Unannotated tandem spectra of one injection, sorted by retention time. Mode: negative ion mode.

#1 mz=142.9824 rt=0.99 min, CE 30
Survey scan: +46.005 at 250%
```
142.9829(13);
137.8193(8);
115.9892(9);
114.9875(100);
86.0282(10);
69.9456(40);
56.9015(6)
```

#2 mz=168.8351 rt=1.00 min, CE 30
```
168.8347(100);
167.0531(2);
140.9248(3);
138.1037(2)
```

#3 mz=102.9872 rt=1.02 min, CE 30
```
74.9926(100);
72.9260(68);
68.9036(67)
```

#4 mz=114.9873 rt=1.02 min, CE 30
```
102.9869(100);
98.9556(10);
98.0229(17);
86.9921(38);
74.9920(13);
53.0099(10)
```

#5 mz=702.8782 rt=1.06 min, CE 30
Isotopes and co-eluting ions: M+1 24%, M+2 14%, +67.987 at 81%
```
295.9551(1);
294.9530(15);
248.9587(2);
227.9681(8);
226.9658(100);
180.9714(2);
159.9787(5);
158.9779(66);
142.9939(6);
130.9824(2);
112.9837(11);
75.0074(1)
```

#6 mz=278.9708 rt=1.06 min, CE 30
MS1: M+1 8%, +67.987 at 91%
```
210.9702(1);
142.9955(51);
112.9847(8);
76.0106(1);
75.0074(100)
```

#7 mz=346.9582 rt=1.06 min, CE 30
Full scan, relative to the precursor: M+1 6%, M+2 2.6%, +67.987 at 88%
```
210.9672(1);
143.9986(2);
142.9942(100);
112.9837(19);
75.0075(56)
```

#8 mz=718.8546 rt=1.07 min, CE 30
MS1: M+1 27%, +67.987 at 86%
```
446.8473(14);
378.8553(5);
310.9298(15);
294.9532(5);
248.9587(6);
243.9461(4);
242.9442(89);
227.9680(4);
226.9655(36);
180.9714(6);
174.9554(100);
158.9778(19);
142.9959(7);
112.9847(32)
```

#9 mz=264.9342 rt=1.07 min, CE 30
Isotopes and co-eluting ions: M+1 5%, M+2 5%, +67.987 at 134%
```
236.9518(2);
235.6564(1);
198.3503(1);
173.3339(1);
146.5865(1);
136.4908(1);
112.9847(100);
94.5510(1);
70.2533(7);
68.7016(1);
61.9871(3);
61.4637(1);
61.3026(2);
54.8668(1)
```

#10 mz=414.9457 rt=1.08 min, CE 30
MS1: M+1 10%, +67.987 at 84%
```
210.9818(3);
143.9986(1);
142.9943(100);
112.9837(22);
75.0075(37)
```

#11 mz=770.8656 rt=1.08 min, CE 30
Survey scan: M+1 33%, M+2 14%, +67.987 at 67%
```
750.7239(2);
520.7888(2);
412.8905(2);
390.8923(3);
295.9551(2);
294.9530(22);
248.9594(8);
227.9674(8);
226.9658(100);
180.9714(3);
159.9789(3);
158.9778(53);
142.9942(8);
112.9837(32)
```

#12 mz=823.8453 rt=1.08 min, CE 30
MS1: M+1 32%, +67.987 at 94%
```
414.8871(4);
412.8825(5);
316.9480(15);
278.9701(14);
248.9587(36);
242.9445(10);
226.9658(11);
210.9847(9);
180.9713(30);
174.9556(9);
158.9782(17);
142.9959(32);
112.9848(100);
75.0074(6)
```

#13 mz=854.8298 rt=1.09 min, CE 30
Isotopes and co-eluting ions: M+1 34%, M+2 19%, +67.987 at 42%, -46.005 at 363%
```
816.0165(7);
582.8286(8);
514.8303(63);
446.8476(48);
378.8553(6);
310.9294(24);
294.9532(9);
248.9624(11);
242.9444(65);
226.9664(37);
180.9714(8);
174.9550(33);
158.9779(13);
112.9848(100)
```

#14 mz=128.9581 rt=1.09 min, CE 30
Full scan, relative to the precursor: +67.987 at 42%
```
103.0741(84);
82.2668(100);
77.0328(83);
69.1412(78);
61.2967(81)
```

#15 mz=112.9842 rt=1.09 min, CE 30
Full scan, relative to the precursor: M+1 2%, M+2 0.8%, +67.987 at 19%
```
69.8457(100);
68.9942(40);
63.0296(22);
57.1396(22)
```

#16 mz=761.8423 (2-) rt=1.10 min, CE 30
```
866.6807(12);
848.7628(20);
780.7631(31);
712.7786(23);
708.6790(13);
690.6693(85);
644.7972(13);
628.7050(12);
624.7168(21);
602.7292(13);
588.7184(17);
544.7734(25);
472.8375(10);
112.9847(100)
```

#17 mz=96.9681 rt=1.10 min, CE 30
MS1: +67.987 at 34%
```
96.9683(20);
78.9574(100)
```

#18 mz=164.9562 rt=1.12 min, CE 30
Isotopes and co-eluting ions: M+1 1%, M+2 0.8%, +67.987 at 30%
```
96.9683(100);
78.9574(15)
```

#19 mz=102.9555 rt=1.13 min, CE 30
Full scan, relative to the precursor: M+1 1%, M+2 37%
```
102.9551(91);
93.8399(53);
86.7877(52);
78.4468(51);
76.1422(51);
74.9600(100);
72.4359(85);
50.4771(67)
```

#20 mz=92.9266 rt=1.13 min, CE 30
```
92.9267(100);
69.6280(5)
```

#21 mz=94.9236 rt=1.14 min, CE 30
```
94.9236(100);
71.1106(3);
65.3826(1)
```

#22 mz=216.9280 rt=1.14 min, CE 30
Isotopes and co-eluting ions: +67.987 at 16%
```
198.9182(8);
168.0419(2);
156.9237(4);
96.9683(100);
94.9236(1);
78.9574(27);
69.9077(1)
```

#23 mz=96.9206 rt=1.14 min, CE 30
```
78.9574(100)
```

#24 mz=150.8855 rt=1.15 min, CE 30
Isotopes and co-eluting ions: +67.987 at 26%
```
92.9267(100)
```

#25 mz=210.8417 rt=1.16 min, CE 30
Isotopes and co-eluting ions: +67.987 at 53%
```
152.8823(3);
150.8846(1);
94.9235(99);
92.9266(100)
```

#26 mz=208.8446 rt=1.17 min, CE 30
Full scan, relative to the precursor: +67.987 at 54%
```
150.8856(2);
92.9267(100)
```

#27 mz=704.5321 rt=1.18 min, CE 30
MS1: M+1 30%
```
494.6801(9);
492.6801(22);
490.6867(18);
434.7200(28);
432.7233(26);
374.7620(11);
270.7977(20);
268.8008(40);
266.8055(17);
210.8423(10);
152.8829(9);
150.8855(13);
94.9234(60);
92.9266(100)
```

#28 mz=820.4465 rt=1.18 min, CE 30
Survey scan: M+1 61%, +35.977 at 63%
```
550.6393(17);
492.6820(23);
490.6856(26);
434.7199(12);
432.7253(15);
328.7551(13);
326.7562(17);
270.7982(27);
268.8012(54);
266.8058(28);
210.8425(15);
150.8856(13);
94.9236(70);
92.9267(100)
```

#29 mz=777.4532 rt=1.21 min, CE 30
```
492.6825(4);
490.6763(5);
434.7199(4);
432.7237(4);
270.7978(5);
268.8012(6);
266.8018(3);
210.8423(6);
208.8443(4);
152.8829(9);
150.8855(9);
96.9205(16);
94.9236(69);
92.9267(100)
```

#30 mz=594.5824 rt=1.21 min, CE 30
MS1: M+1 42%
```
352.7816(7);
294.8229(8);
292.8277(7);
270.7964(10);
268.8022(12);
266.8018(5);
236.8654(5);
234.8691(5);
212.8397(6);
210.8423(7);
152.8826(12);
96.9202(14);
94.9235(79);
92.9266(100)
```

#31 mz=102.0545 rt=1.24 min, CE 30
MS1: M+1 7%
```
102.0544(100);
97.4383(6);
70.4116(23);
70.0944(5);
66.3751(6);
60.1602(6);
59.0125(6);
54.3782(5);
51.4733(6)
```

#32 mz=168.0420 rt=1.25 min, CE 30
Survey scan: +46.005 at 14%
```
150.9702(1);
132.8663(1);
100.0390(3);
96.9683(5);
94.9234(3);
92.9267(2);
88.0388(1);
80.9639(2);
78.9574(100)
```

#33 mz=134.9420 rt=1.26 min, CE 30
```
132.9261(4);
117.0185(5);
108.0504(4);
96.9682(47);
89.0225(5);
78.9574(8);
75.0075(100);
72.9916(13)
```

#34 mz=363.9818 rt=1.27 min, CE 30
```
266.0056(6);
245.0448(2);
243.9677(10);
217.0836(7);
216.9266(35);
203.0201(5);
198.9182(84);
146.0442(29);
145.0613(18);
124.0067(46);
96.9682(100);
92.9267(3);
82.9526(2);
78.9572(17)
```

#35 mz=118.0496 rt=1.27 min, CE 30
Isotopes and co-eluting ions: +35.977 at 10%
```
118.0495(25);
97.7171(26);
74.0233(100);
72.0073(89);
70.2673(44)
```

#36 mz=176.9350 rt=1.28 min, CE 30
```
176.9345(54);
158.9247(39);
118.0495(1);
78.9574(100);
70.0021(2)
```

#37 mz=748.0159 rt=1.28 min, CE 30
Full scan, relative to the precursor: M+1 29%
```
628.0618(100);
585.0489(39);
495.0236(30);
444.0037(33);
424.9745(46);
402.0011(88);
322.9309(16);
282.0410(18);
262.9092(41);
238.9109(27);
96.9683(18);
94.9236(16);
92.9265(29);
78.9573(27)
```

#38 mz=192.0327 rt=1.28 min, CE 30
```
157.0357(8);
135.0295(71);
132.0295(17);
117.0353(7);
115.0588(5);
114.0550(100);
112.0115(4);
111.0073(16);
96.9683(7);
89.0233(4);
87.0075(5);
85.0281(10);
78.9580(10);
72.9916(11)
```

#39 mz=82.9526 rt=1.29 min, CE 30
```
82.9526(100);
66.9580(5)
```

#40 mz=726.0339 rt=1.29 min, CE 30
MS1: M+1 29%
```
628.0629(100);
606.0728(18);
585.0504(43);
495.0229(26);
444.0036(38);
424.9747(55);
402.0012(82);
384.9852(19);
282.0354(16);
198.9159(19);
96.9683(13);
94.9238(17);
92.9268(30);
78.9569(16)
```

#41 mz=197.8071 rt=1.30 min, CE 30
```
197.8082(100);
163.8377(1);
162.8380(75);
161.8414(1);
160.8403(26);
98.9726(1);
96.9684(1);
78.9575(16)
```

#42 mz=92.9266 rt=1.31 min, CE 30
```
92.9267(100);
73.0017(1);
72.3663(2)
```

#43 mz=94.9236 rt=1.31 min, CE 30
```
94.9236(100);
79.9556(2);
79.7580(1);
75.2452(1);
69.1074(2)
```

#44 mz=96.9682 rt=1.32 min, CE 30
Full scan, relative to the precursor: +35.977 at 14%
```
96.9683(18);
78.9574(100)
```

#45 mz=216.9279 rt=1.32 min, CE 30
```
198.9182(9);
168.0422(2);
156.9240(1);
145.0595(1);
96.9684(100);
78.9574(30)
```

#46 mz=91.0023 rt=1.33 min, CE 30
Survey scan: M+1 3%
```
72.9916(100);
61.9469(25);
52.7778(24)
```

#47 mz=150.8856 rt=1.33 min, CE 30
```
92.9267(100)
```

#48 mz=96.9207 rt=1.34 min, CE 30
```
78.9574(100)
```

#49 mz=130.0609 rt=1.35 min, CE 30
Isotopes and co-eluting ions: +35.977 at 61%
```
89.0440(20);
88.0386(100);
84.4834(20);
74.4054(22);
71.5058(42);
68.5857(19);
59.8371(18);
54.3877(18);
52.8674(18)
```

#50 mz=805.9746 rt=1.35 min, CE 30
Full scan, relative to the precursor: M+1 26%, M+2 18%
```
628.0626(20);
607.0330(19);
503.9533(38);
436.8772(23);
401.9940(18);
382.8667(12);
364.8609(100);
363.9572(14);
340.8560(23);
322.8484(37);
262.9098(27);
238.9117(19);
94.9234(50);
92.9266(54)
```

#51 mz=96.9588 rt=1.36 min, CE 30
```
78.9574(100)
```

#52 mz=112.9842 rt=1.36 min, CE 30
```
112.9848(4);
68.9943(100);
64.9490(2);
64.0300(2)
```

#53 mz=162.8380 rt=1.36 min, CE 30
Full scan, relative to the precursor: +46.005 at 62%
```
162.8380(100);
157.8621(1);
132.0294(1);
125.8718(1);
118.9918(1);
105.0178(6);
101.0228(1);
94.9236(8);
88.0396(1)
```

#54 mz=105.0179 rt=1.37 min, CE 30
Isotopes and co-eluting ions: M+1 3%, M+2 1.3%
```
105.0179(100);
75.0075(11);
72.9917(52);
59.0126(16)
```

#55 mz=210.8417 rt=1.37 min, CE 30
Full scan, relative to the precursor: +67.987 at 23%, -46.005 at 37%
```
164.8350(1);
161.8569(2);
159.8600(2);
152.8829(3);
152.0010(1);
150.8855(1);
129.8663(1);
127.8697(1);
112.9848(2);
94.9235(100);
92.9266(99)
```

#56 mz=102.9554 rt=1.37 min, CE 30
```
97.7217(38);
85.1793(43);
82.6418(37);
76.6380(35);
70.6431(100);
52.7669(33);
50.0518(34)
```

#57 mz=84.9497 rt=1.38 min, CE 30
```
84.9501(100);
68.9546(5)
```

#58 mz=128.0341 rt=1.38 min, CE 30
```
128.0344(55);
126.4714(18);
122.1920(21);
119.3633(19);
97.7235(21);
97.1098(18);
83.8062(17);
75.7586(19);
70.2177(100);
61.7867(18);
58.3905(20);
57.5428(18)
```

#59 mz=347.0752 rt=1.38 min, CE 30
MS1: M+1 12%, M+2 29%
```
236.8654(8);
234.8691(9);
210.8423(6);
161.0454(34);
152.8829(9);
143.0332(5);
114.0263(4);
113.0234(100);
94.9236(53);
92.9266(40);
89.0231(16);
85.0281(4);
71.0123(23);
59.0125(4)
```

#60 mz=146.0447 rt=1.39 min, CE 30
```
146.0443(36);
128.0344(55);
115.3532(21);
102.0544(100);
90.4283(24);
77.6561(27);
71.1288(41);
53.8567(20);
50.5435(20)
```

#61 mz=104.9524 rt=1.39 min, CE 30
```
78.9753(2);
75.0075(25);
72.9917(100);
59.0125(36)
```

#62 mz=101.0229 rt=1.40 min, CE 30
```
73.0282(100);
71.0123(49);
67.0116(21);
59.0125(65)
```

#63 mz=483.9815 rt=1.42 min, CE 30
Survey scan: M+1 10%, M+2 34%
```
449.0073(8);
448.0071(100);
430.9957(3);
429.9957(49);
426.0242(9);
346.0541(29);
328.0434(7);
312.9473(77);
294.9388(9);
211.0024(7);
198.9159(4);
158.9246(11);
134.0464(7);
78.9572(25)
```

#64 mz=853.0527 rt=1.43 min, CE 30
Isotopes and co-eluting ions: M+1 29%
```
529.9487(2);
427.0271(6);
426.0237(100);
408.0089(16);
346.0540(2);
329.0436(1);
328.0441(32);
290.9679(2);
272.9578(2);
158.9247(29);
135.0503(1);
134.0466(27);
96.9683(1);
78.9572(12)
```

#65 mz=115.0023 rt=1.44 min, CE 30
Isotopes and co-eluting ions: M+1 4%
```
115.0024(22);
110.9808(4);
98.0238(6);
71.0123(100)
```

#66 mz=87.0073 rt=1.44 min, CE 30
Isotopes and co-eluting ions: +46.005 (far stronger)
```
87.0075(100);
75.6455(5);
61.2676(5);
59.0125(9)
```

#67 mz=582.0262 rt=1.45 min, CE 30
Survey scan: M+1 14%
```
545.9449(20);
449.0076(9);
448.0062(100);
429.9955(38);
426.0232(35);
408.0149(8);
346.0536(36);
328.0436(13);
312.9522(56);
294.9379(7);
158.9247(17);
134.0464(20);
133.0132(8);
78.9572(28)
```

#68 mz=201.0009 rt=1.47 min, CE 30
```
166.8322(1);
164.8350(4);
144.0281(4);
134.0157(3);
133.0134(100);
126.0180(5);
115.0028(19);
104.0196(1);
103.0196(2);
89.0233(2);
85.0088(1);
75.0074(1);
71.0123(3);
56.0605(1)
```

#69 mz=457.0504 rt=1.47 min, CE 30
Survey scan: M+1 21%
```
384.9859(6);
339.6891(4);
324.0291(6);
323.0300(100);
290.9679(5);
280.0213(11);
211.0021(11);
176.9346(11);
158.9247(13);
143.0445(6);
96.9682(29);
94.9236(7);
92.9267(12);
78.9574(50)
```

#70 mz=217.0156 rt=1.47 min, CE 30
```
217.0147(78);
198.9189(8);
168.0428(9);
156.9238(3);
145.0599(3);
133.0133(9);
119.0139(17);
118.0178(3);
115.0026(6);
101.0037(56);
100.0079(11);
96.9683(100);
78.9575(33);
71.0124(10)
```

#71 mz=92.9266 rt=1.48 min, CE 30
```
92.9267(100);
65.4358(1);
50.1009(1)
```

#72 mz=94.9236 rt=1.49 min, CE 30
```
94.9236(100);
89.9895(1);
83.9833(1);
83.5419(1);
75.3146(1);
70.2574(7);
66.7320(1);
52.1178(1)
```

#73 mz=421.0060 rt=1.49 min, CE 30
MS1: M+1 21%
```
360.9725(5);
323.0298(100);
280.0213(6);
236.8654(5);
210.9992(12);
96.9682(30);
94.9236(7);
92.9267(10);
78.9575(38);
57.0885(4)
```

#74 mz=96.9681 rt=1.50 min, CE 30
```
79.9556(2);
78.9574(100)
```

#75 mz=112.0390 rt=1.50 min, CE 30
```
87.9535(1);
84.9894(2);
84.0439(3);
68.9942(100);
68.0490(9)
```

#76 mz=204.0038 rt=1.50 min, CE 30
```
204.0024(2);
173.0550(4);
155.0446(2);
147.0489(4);
146.0443(100);
145.0599(3);
143.0445(2);
116.0342(20);
104.0336(3);
101.0228(2);
87.0553(3);
84.0439(2);
74.0234(9);
70.0282(2)
```

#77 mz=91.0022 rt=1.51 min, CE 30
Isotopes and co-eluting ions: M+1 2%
```
72.9916(100);
65.3806(65)
```

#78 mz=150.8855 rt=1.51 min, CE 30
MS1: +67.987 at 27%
```
92.9267(100);
82.9527(3);
70.0821(3)
```

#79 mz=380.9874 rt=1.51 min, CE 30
```
345.0108(14);
323.0297(100);
302.0052(45);
280.0213(9);
244.8957(13);
210.9995(18);
204.0034(6);
146.0446(16);
138.9791(8);
102.9551(5);
96.9684(35);
94.9236(8);
92.9267(10);
78.9573(45)
```

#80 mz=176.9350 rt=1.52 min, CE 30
```
176.9345(53);
175.0038(4);
159.0293(1);
158.9246(39);
146.0256(7);
141.8672(1);
133.0307(4);
131.0151(1);
113.0008(1);
101.0035(21);
100.0078(3);
78.9574(100)
```

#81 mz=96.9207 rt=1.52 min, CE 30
```
79.9556(2);
78.9574(100)
```

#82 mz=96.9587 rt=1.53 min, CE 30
```
96.9583(42);
79.9556(2);
78.9574(100)
```

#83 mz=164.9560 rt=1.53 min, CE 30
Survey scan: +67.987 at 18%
```
136.9305(2);
105.0179(3);
96.9683(100);
78.9574(12)
```

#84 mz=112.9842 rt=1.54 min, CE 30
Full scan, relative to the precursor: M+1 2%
```
112.9847(5);
72.0607(1);
68.9942(100)
```

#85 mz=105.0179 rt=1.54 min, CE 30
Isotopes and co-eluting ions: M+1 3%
```
105.0179(100);
76.9578(4);
75.0074(11);
72.9917(46);
59.0125(15)
```

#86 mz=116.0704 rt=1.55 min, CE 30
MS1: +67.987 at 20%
```
116.0697(100);
99.9243(10);
98.0229(12);
74.0233(16);
73.0283(35);
71.0123(9)
```

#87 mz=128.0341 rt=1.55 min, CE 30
```
128.0344(100);
92.1146(21);
81.6902(25);
79.5819(22);
75.7730(20);
70.8140(66);
63.7191(20);
60.2941(21);
54.0085(22)
```

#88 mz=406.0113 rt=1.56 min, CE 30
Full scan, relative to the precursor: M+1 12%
```
368.0413(3);
348.0593(7);
347.0572(29);
346.0535(100);
211.0022(9);
192.9899(2);
158.9247(3);
150.9788(2);
138.9791(1);
134.0461(6);
96.9681(17);
94.9236(2);
78.9573(54);
69.9676(4)
```

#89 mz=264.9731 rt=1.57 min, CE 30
```
223.8872(5);
218.9070(4);
166.9958(8);
146.0443(11);
145.0134(100);
112.9848(7);
101.0229(73);
99.0069(5);
96.9584(12);
78.9574(6);
74.0227(4)
```

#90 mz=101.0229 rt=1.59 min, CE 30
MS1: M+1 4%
```
73.0277(80);
59.0125(100);
57.0329(59);
52.9876(53)
```

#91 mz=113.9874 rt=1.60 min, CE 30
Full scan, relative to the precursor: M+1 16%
```
69.9976(4);
68.9942(100)
```

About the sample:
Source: Homo sapiens
Mass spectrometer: Agilent 6545 QTOF
This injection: material: breast cancer cells; strain: MDA-MB-231; genotype: KDM2B knockdown (shKDM2B); extract: 80% methanol; chromatography: Reversed phase; Agilent InfityLab Poroshell 120 SB-C18 (100 x 2.1mm, 2.7um)
Title: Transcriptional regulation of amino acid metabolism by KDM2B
